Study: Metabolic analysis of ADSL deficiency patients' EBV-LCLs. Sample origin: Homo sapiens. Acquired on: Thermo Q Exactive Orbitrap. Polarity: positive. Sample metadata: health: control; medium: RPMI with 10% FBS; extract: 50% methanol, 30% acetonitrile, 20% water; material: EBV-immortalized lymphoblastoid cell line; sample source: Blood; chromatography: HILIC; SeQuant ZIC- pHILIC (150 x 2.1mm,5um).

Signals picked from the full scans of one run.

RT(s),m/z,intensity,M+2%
154,188.092,1.7e7,5
154,271.075,1.4e7,5
154,139.050,6.4e6,-
154,121.040,4.0e6,-
154,170.118,2.8e6,-
154,102.074,1.2e6,-
154,140.071,1.1e6,-
154,263.096,9.8e5,-
154,170.092,9.7e5,-
155,168.066,2.6e6,4
155,150.055,1.1e6,-
158,246.170,4.2e6,-
160,170.081,2.1e7,1
160,152.071,1.5e6,-
166,101.071,1.0e7,-
166,150.113,3.0e6,-
173,242.100,4.6e6,-
174,220.118,3.3e7,1
174,232.154,1.3e7,1
174,146.980,3.4e6,-
174,125.071,3.0e6,-
176,101.071,1.2e7,-
176,104.071,5.8e6,-
182,150.113,5.2e6,-
182,180.102,2.0e6,-
182,88.076,1.2e6,-
182,198.087,1.2e6,-
186,180.102,2.2e6,-
187,150.113,5.8e6,-
187,104.071,5.3e6,-
187,88.076,1.1e6,-
188,268.104,2.5e6,-
196,125.071,2.8e6,-
200,136.062,1.2e6,-
208,227.125,2.4e6,-
210,114.066,5.2e7,-
210,218.139,1.6e7,-
210,136.048,3.0e6,-
210,241.155,9.7e5,-
211,104.071,4.3e6,-
221,88.076,1.1e6,-
222,166.086,2.3e7,-
222,120.081,6.7e6,-
222,125.071,2.8e6,-
224,101.071,1.2e7,-
224,130.050,2.2e6,-
229,101.071,1.1e7,-
229,132.102,1.6e6,-
230,239.106,2.7e7,-
230,241.102,1.2e6,-
231,261.088,5.5e6,5
234,125.071,2.6e6,-
234,240.109,2.5e6,-
236,137.046,7.5e6,2
236,159.028,3.9e6,-
237,101.071,1.1e7,-
237,130.050,7.8e6,-
237,104.071,6.7e6,-
237,171.076,1.3e6,-
241,276.101,1.2e6,-
241,241.079,1.1e6,-
243,88.076,1.1e6,-
246,171.113,1.1e7,-
246,234.077,6.2e6,-
246,219.098,3.8e6,-
246,112.051,3.6e6,-
246,125.071,2.9e6,-
246,146.980,2.7e6,-
246,144.102,1.0e6,-
253,83.060,7.4e6,-
253,88.076,1.3e6,-
255,86.096,4.2e6,-
257,132.102,6.3e7,-
257,104.071,5.6e6,-
257,173.129,1.6e6,-
262,162.076,1.0e7,1
262,125.071,2.4e6,-
263,204.123,5.5e7,1
264,146.980,2.1e6,-
264,189.087,1.2e6,-
269,127.073,1.1e6,-
273,104.071,4.7e6,-
274,119.090,8.7e6,-
274,83.060,7.0e6,-
277,118.086,1.6e8,-
278,101.071,1.2e7,-
278,83.060,6.4e6,-
278,86.096,5.3e6,-
278,88.076,1.1e6,-
279,144.982,6.1e6,-
279,291.070,1.5e6,-
282,137.046,1.6e6,-
286,133.032,1.8e6,-
288,133.105,2.5e6,-
291,88.076,1.2e6,-
291,123.055,1.1e6,-
292,150.058,1.3e7,4
293,133.032,2.7e6,4
297,133.032,2.7e6,4
298,101.071,1.1e7,-
